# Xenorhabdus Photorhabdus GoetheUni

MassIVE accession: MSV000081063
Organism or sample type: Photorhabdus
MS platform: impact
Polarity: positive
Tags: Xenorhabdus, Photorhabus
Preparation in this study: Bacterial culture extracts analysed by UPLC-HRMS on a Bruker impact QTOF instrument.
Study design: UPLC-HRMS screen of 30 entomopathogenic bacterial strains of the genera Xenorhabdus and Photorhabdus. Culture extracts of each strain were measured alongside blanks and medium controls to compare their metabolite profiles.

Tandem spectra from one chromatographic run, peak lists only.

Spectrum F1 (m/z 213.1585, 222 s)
msms <- data.frame(mz = c(211.085, 210.100, 197.092, 196.086, 185.160, 185.072, 182.156, 181.134, 172.065, 170.099, 170.060, 169.075, 168.064, 167.061, 159.055, 156.158, 155.077, 154.073, 149.974, 148.986, 146.055, 140.047, 138.123, 137.070, 130.066, 129.102, 128.070, 126.077, 120.082, 118.064, 116.090, 111.049, 110.059, 109.048, 105.043, 98.060),
  rel_int = c(15, 20, 13, 25, 14, 34, 16, 12, 18, 12, 14, 21, 12, 100, 13, 20, 15, 36, 16, 12, 12, 23, 12, 17, 29, 16, 20, 13, 21, 18, 19, 15, 15, 12, 14, 29))

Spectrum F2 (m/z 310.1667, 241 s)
msms <- data.frame(mz = c(310.166, 308.102, 286.165, 245.168, 245.149, 245.130, 244.166, 226.155, 217.134, 147.111, 130.085, 129.101, 120.079, 106.047, 105.054, 104.051, 101.106),
  rel_int = c(5, 5, 6, 14, 12, 12, 100, 13, 23, 26, 14, 14, 14, 5, 4, 84, 3))

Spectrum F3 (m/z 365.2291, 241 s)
msms <- data.frame(mz = c(365.230, 356.716, 335.708, 334.208, 287.218, 273.194, 272.190, 270.192, 269.209, 249.187, 242.197, 239.149, 226.156, 225.172, 223.158, 214.152, 211.152, 205.097, 188.071, 159.092, 140.081, 129.103, 126.102, 115.085, 104.052),
  rel_int = c(100, 1, 2, 1, 2, 2, 33, 2, 1, 1, 2, 2, 1, 2, 3, 1, 1, 4, 6, 6, 1, 1, 3, 2, 1))

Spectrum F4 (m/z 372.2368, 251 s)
msms <- data.frame(mz = c(372.238, 369.102, 363.725, 343.216, 342.715, 341.217, 310.169, 280.201, 279.700, 279.198, 270.193, 256.209, 256.196, 253.165, 244.165, 242.198, 230.164, 225.173, 223.157, 213.158, 211.146, 205.097, 188.070, 185.164, 185.079, 159.092, 142.122, 140.081, 130.063, 129.100, 126.101, 116.070, 115.085, 112.086, 104.051),
  rel_int = c(100, 1, 1, 1, 3, 1, 1, 1, 9, 30, 2, 1, 2, 1, 1, 1, 2, 1, 2, 1, 2, 3, 5, 1, 1, 6, 7, 1, 1, 2, 2, 1, 1, 1, 2))

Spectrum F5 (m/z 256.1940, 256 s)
msms <- data.frame(mz = c(253.169, 242.198, 239.185, 237.828, 233.174, 225.171, 221.160, 221.091, 203.081, 197.166, 191.153, 188.150, 185.102, 176.091, 175.087, 169.137, 159.092, 159.064, 158.060, 157.107, 157.076, 154.096, 152.056, 146.059, 132.043, 131.066, 130.096, 130.064, 129.101, 126.101, 115.085, 114.101, 112.085, 104.047, 97.074, 96.079),
  rel_int = c(15, 13, 22, 10, 8, 16, 29, 28, 20, 11, 8, 52, 8, 13, 100, 8, 16, 11, 88, 12, 39, 9, 7, 25, 99, 7, 15, 99, 10, 74, 37, 13, 46, 9, 20, 7))

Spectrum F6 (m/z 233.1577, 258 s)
msms <- data.frame(mz = c(233.158, 230.189, 228.184, 211.101, 202.121, 191.137, 188.150, 188.072, 186.053, 185.104, 183.110, 181.094, 180.085, 170.125, 168.065, 160.098, 159.090, 158.084, 152.141, 134.096, 132.080, 130.065, 129.102, 126.101, 126.052, 112.968, 112.085, 110.069, 108.079, 97.072),
  rel_int = c(90, 34, 25, 22, 16, 24, 22, 44, 55, 21, 20, 31, 17, 19, 15, 16, 100, 30, 18, 15, 47, 57, 16, 37, 20, 16, 53, 22, 16, 29))

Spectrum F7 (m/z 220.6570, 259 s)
msms <- data.frame(mz = c(165.097, 165.054, 164.093, 121.082, 120.079, 103.053),
  rel_int = c(7, 4, 100, 5, 55, 19))

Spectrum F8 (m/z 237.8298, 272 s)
msms <- data.frame(mz = c(237.831, 234.222, 229.173, 225.172, 222.161, 221.159, 218.147, 199.139, 192.064, 189.073, 188.151, 188.070, 185.100, 183.149, 170.138, 160.095, 159.092, 158.084, 157.109, 154.096, 146.057, 144.077, 143.098, 142.063, 140.080, 137.022, 132.079, 130.095, 130.064, 126.101, 120.079, 118.064, 115.085, 114.100, 112.085, 97.074),
  rel_int = c(68, 4, 6, 5, 5, 12, 8, 5, 5, 4, 17, 13, 5, 6, 4, 10, 100, 14, 10, 4, 4, 4, 5, 9, 4, 5, 41, 4, 17, 31, 13, 4, 18, 8, 21, 4))

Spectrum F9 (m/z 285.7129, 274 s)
msms <- data.frame(mz = c(285.714, 284.208, 284.141, 283.222, 256.214, 253.163, 252.151, 251.151, 245.128, 239.186, 224.158, 223.155, 206.129, 188.149, 183.148, 178.134, 159.091, 153.064, 138.065, 132.079, 131.068, 130.064, 129.102, 126.100, 120.079, 116.069, 115.085, 111.074, 110.070, 98.058),
  rel_int = c(31, 4, 7, 7, 4, 4, 5, 32, 8, 3, 11, 41, 6, 5, 5, 14, 8, 3, 10, 5, 5, 40, 4, 6, 27, 71, 3, 5, 100, 7))

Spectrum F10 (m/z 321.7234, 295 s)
msms <- data.frame(mz = c(321.723, 319.093, 284.207, 275.128, 263.201, 257.923, 238.165, 237.831, 229.154, 221.155, 217.136, 211.143, 209.103, 202.084, 195.115, 192.067, 183.150, 182.094, 175.088, 170.062, 166.087, 159.092, 158.100, 146.058, 144.113, 136.075, 132.081, 130.063, 129.101, 126.102, 122.070, 120.079, 116.069, 115.088, 110.070, 102.065),
  rel_int = c(33, 57, 17, 18, 16, 17, 18, 34, 41, 16, 19, 21, 20, 47, 15, 31, 32, 14, 21, 17, 15, 36, 15, 18, 19, 17, 22, 19, 68, 16, 16, 98, 100, 14, 39, 16))

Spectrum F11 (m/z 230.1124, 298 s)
msms <- data.frame(mz = c(215.105, 187.054, 181.097, 175.109, 173.059, 172.109, 166.922, 160.044, 159.079, 159.044, 157.062, 156.113, 156.094, 155.073, 145.081, 144.042, 143.073, 135.090, 133.063, 132.043, 130.082, 130.065, 125.071, 119.057, 117.065, 115.939, 115.055, 113.961, 113.058, 112.074, 105.067, 103.052, 100.931, 100.089, 99.007, 95.082),
  rel_int = c(18, 22, 100, 20, 35, 24, 17, 17, 17, 80, 27, 28, 18, 18, 18, 21, 21, 18, 21, 18, 35, 27, 31, 23, 18, 21, 17, 22, 18, 25, 26, 54, 27, 19, 20, 22))

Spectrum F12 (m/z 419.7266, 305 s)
msms <- data.frame(mz = c(408.198, 399.204, 366.221, 365.219, 338.228, 337.224, 295.174, 253.133, 252.134, 245.129, 240.171, 231.116, 230.113, 229.156, 218.139, 217.134, 213.159, 213.087, 211.144, 185.094, 183.149, 167.032, 155.081, 149.022, 147.076, 133.059, 129.102, 127.146, 120.080, 116.069),
  rel_int = c(4, 16, 6, 24, 5, 26, 3, 3, 12, 14, 3, 14, 100, 5, 3, 15, 4, 17, 5, 4, 22, 3, 11, 37, 4, 7, 4, 5, 5, 14))

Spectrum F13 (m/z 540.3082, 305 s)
msms <- data.frame(mz = c(540.309, 537.302, 531.304, 427.246, 426.746, 418.241, 417.740, 409.243, 325.186, 316.187, 308.197, 228.134, 216.142, 215.139, 201.142, 200.139, 183.113, 155.117),
  rel_int = c(5, 5, 3, 4, 9, 5, 14, 4, 4, 10, 7, 29, 11, 100, 6, 58, 4, 4))

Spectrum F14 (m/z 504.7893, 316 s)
msms <- data.frame(mz = c(501.785, 468.246, 392.216, 387.726, 325.185, 244.130, 231.116, 230.113, 229.155, 229.096, 226.117, 215.139, 213.088, 211.144, 197.128, 133.060, 120.080, 116.068),
  rel_int = c(4, 5, 4, 3, 3, 4, 9, 100, 7, 4, 6, 4, 9, 5, 4, 3, 4, 11))

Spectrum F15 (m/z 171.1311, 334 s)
msms <- data.frame(mz = c(171.133, 169.074, 167.062, 158.095, 155.085, 151.088, 150.126, 150.088, 147.094, 146.059, 143.076, 142.085, 132.042, 130.008, 129.044, 128.047, 126.950, 126.094, 125.069, 122.059, 121.078, 120.070, 118.111, 118.062, 117.057, 115.050, 114.090, 114.045, 111.079, 107.083, 105.032, 102.010, 98.110, 97.068, 96.078, 96.049),
  rel_int = c(100, 14, 26, 12, 11, 11, 11, 14, 13, 10, 11, 10, 26, 14, 12, 28, 17, 20, 18, 17, 25, 18, 14, 21, 9, 20, 26, 9, 14, 10, 9, 13, 11, 21, 17, 14))

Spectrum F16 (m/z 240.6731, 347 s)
msms <- data.frame(mz = c(238.249, 237.097, 221.036, 217.136, 207.112, 201.100, 191.032, 188.073, 181.100, 180.125, 179.158, 168.033, 161.006, 160.106, 160.089, 157.028, 154.071, 142.941, 142.029, 137.021, 127.086, 124.110, 122.095, 121.081, 120.078, 117.964, 117.056, 116.962, 115.121, 109.941, 107.047, 105.068, 103.070, 101.082, 98.058, 95.083),
  rel_int = c(19, 20, 19, 20, 27, 22, 27, 22, 20, 22, 28, 21, 27, 23, 22, 28, 33, 31, 20, 24, 19, 23, 20, 26, 100, 21, 23, 25, 21, 28, 30, 23, 20, 19, 21, 46))

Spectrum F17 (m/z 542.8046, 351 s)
msms <- data.frame(mz = c(527.284, 496.314, 459.261, 438.238, 437.735, 411.739, 395.266, 362.198, 361.195, 360.191, 331.161, 326.205, 296.196, 264.141, 263.139, 245.112, 244.128, 230.113, 229.155, 215.138, 197.128, 183.111, 169.134, 116.069),
  rel_int = c(3, 5, 5, 6, 14, 7, 6, 4, 27, 100, 11, 4, 6, 8, 34, 4, 5, 13, 11, 11, 10, 3, 4, 9))

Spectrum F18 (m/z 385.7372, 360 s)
msms <- data.frame(mz = c(385.738, 383.203, 379.247, 364.721, 356.212, 276.120, 266.198, 263.136, 252.150, 251.165, 244.163, 244.126, 229.156, 227.174, 220.143, 217.134, 213.158, 209.124, 202.086, 199.144, 198.149, 188.151, 185.166, 183.148, 171.148, 170.092, 170.061, 160.074, 159.093, 157.063, 156.136, 130.063, 120.079, 116.069, 115.083, 110.060),
  rel_int = c(100, 3, 6, 3, 2, 2, 2, 3, 2, 2, 3, 3, 4, 3, 6, 2, 3, 3, 6, 3, 4, 2, 3, 2, 4, 3, 2, 3, 6, 3, 4, 4, 3, 18, 2, 2))

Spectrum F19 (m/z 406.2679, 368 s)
msms <- data.frame(mz = c(406.269, 404.753, 404.254, 403.268, 397.758, 386.157, 377.244, 364.236, 343.208, 342.204, 337.221, 314.232, 314.174, 313.730, 313.228, 290.226, 290.189, 266.168, 257.187, 251.150, 248.178, 230.156, 229.153, 205.097, 188.070, 185.167, 183.145, 166.084, 159.090, 154.097, 144.079, 129.101, 128.070, 120.078, 116.068, 112.083),
  rel_int = c(100, 4, 5, 2, 5, 2, 3, 2, 2, 9, 3, 3, 3, 7, 19, 3, 3, 2, 3, 7, 3, 5, 8, 3, 7, 2, 2, 2, 3, 2, 2, 3, 2, 3, 10, 2))

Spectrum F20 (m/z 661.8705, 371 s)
msms <- data.frame(mz = c(661.870, 583.324, 497.316, 496.314, 475.790, 455.265, 397.244, 383.227, 345.713, 246.116, 245.113, 242.149, 230.115, 229.154, 116.069, 101.069),
  rel_int = c(4, 12, 4, 13, 5, 3, 8, 4, 5, 10, 100, 3, 5, 8, 3, 4))

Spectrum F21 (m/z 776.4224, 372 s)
msms <- data.frame(mz = c(774.434, 772.442, 725.414, 638.356, 626.354, 583.321, 530.297, 473.277, 472.283, 440.253, 439.291, 379.245, 365.209, 360.193, 344.180, 342.182, 341.181, 337.222, 331.162, 327.205, 326.206, 314.175, 263.138, 246.118, 245.113, 244.129, 231.111, 230.112, 229.153, 217.134, 215.138, 213.119, 170.080, 124.111, 120.081, 116.067),
  rel_int = c(26, 11, 31, 11, 10, 14, 15, 13, 9, 10, 10, 9, 10, 15, 14, 8, 9, 9, 10, 11, 50, 8, 9, 9, 100, 56, 9, 35, 31, 9, 31, 10, 11, 10, 8, 8))

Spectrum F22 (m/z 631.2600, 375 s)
msms <- data.frame(mz = c(631.260, 627.317, 446.185, 445.178, 444.175, 400.162, 341.177, 326.207, 308.159, 303.108, 275.115, 263.139, 245.118, 244.132, 243.133, 230.114, 229.154, 215.138, 211.143, 192.064, 189.096, 188.092, 183.148, 171.083, 170.081, 147.075, 146.080, 137.022, 129.074, 128.069, 120.078, 116.069, 115.085, 111.043, 110.059, 100.073),
  rel_int = c(19, 4, 5, 23, 100, 4, 3, 6, 38, 6, 8, 5, 7, 7, 4, 8, 18, 4, 10, 4, 5, 85, 11, 5, 96, 5, 13, 4, 4, 86, 4, 14, 4, 12, 11, 4))

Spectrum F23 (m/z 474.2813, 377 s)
msms <- data.frame(mz = c(474.280, 361.198, 360.192, 263.133, 262.129, 259.143, 245.103, 215.139, 214.162, 213.159, 186.168, 185.165, 183.150, 174.127, 128.069, 116.069, 100.074),
  rel_int = c(3, 12, 4, 12, 90, 6, 9, 7, 6, 58, 8, 100, 4, 4, 6, 4, 8))

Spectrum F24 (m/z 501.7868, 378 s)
msms <- data.frame(mz = c(501.785, 492.784, 478.784, 473.279, 436.235, 408.191, 399.203, 395.713, 388.189, 384.230, 383.228, 379.746, 376.223, 372.238, 352.150, 286.177, 279.168, 261.124, 245.128, 244.129, 230.158, 230.114, 229.154, 227.175, 217.132, 213.159, 199.178, 185.165, 183.149, 155.079, 147.077, 136.074, 128.068, 124.110, 120.079, 116.070),
  rel_int = c(21, 6, 6, 7, 7, 11, 19, 10, 6, 10, 68, 6, 22, 14, 13, 14, 15, 6, 20, 32, 19, 7, 100, 11, 12, 38, 8, 35, 8, 7, 6, 27, 7, 9, 16, 17))

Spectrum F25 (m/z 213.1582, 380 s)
msms <- data.frame(mz = c(211.144, 195.113, 195.082, 178.082, 177.069, 176.064, 175.089, 171.031, 169.081, 167.061, 166.078, 165.069, 155.156, 154.074, 152.060, 151.054, 147.087, 147.047, 137.022, 135.077, 135.042, 129.945, 129.066, 126.041, 122.036, 116.074, 115.055, 114.969, 114.089, 109.025, 107.047, 105.042, 103.054, 100.928, 100.887, 98.059),
  rel_int = c(37, 15, 28, 15, 29, 15, 18, 18, 20, 18, 15, 100, 25, 45, 64, 16, 15, 15, 26, 15, 37, 27, 18, 18, 18, 14, 15, 14, 40, 32, 37, 15, 19, 17, 16, 82))

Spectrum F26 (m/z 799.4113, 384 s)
msms <- data.frame(mz = c(255.138, 147.083, 146.080, 110.059),
  rel_int = c(10, 7, 100, 25))

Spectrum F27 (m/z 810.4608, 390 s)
msms <- data.frame(mz = c(459.261, 361.195, 360.192, 263.139),
  rel_int = c(4, 26, 100, 10))

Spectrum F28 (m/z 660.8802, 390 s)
msms <- data.frame(mz = c(660.872, 659.370, 584.326, 583.322, 537.826, 472.240, 455.261, 396.266, 395.261, 377.190, 376.187, 360.189, 346.187, 345.185, 344.182, 326.206, 326.169, 297.198, 296.197, 287.176, 261.122, 247.128, 245.125, 244.129, 230.113, 229.155, 229.115, 227.104, 217.134, 215.137, 213.160, 197.128, 170.082, 169.132, 157.064, 116.071),
  rel_int = c(6, 7, 6, 12, 7, 8, 6, 8, 20, 7, 29, 6, 6, 23, 100, 9, 5, 5, 10, 10, 19, 7, 8, 8, 15, 17, 7, 22, 8, 5, 6, 10, 12, 6, 8, 7))

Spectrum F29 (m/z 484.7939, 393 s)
msms <- data.frame(mz = c(484.793, 474.279, 473.272, 468.318, 419.245, 409.295, 397.246, 395.260, 379.243, 346.213, 345.713, 342.182, 331.716, 326.206, 314.185, 310.208, 298.177, 297.690, 297.187, 279.170, 245.127, 244.130, 230.114, 229.154, 217.134, 215.139, 213.160, 199.110, 185.166, 169.132, 157.064, 147.077, 132.101, 124.111, 120.081, 116.068),
  rel_int = c(19, 8, 29, 11, 12, 10, 23, 15, 10, 26, 100, 10, 12, 19, 8, 8, 24, 35, 91, 12, 8, 10, 15, 35, 9, 12, 13, 10, 14, 10, 10, 8, 68, 18, 15, 37))

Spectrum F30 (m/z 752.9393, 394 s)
msms <- data.frame(mz = c(751.433, 618.916, 523.813, 459.260, 361.194, 360.191, 337.223, 326.206, 314.168, 308.197, 263.140, 245.113, 244.128, 230.114, 229.155, 215.138, 213.123, 211.144),
  rel_int = c(3, 5, 3, 7, 18, 100, 4, 6, 3, 5, 11, 5, 3, 9, 8, 7, 4, 3))
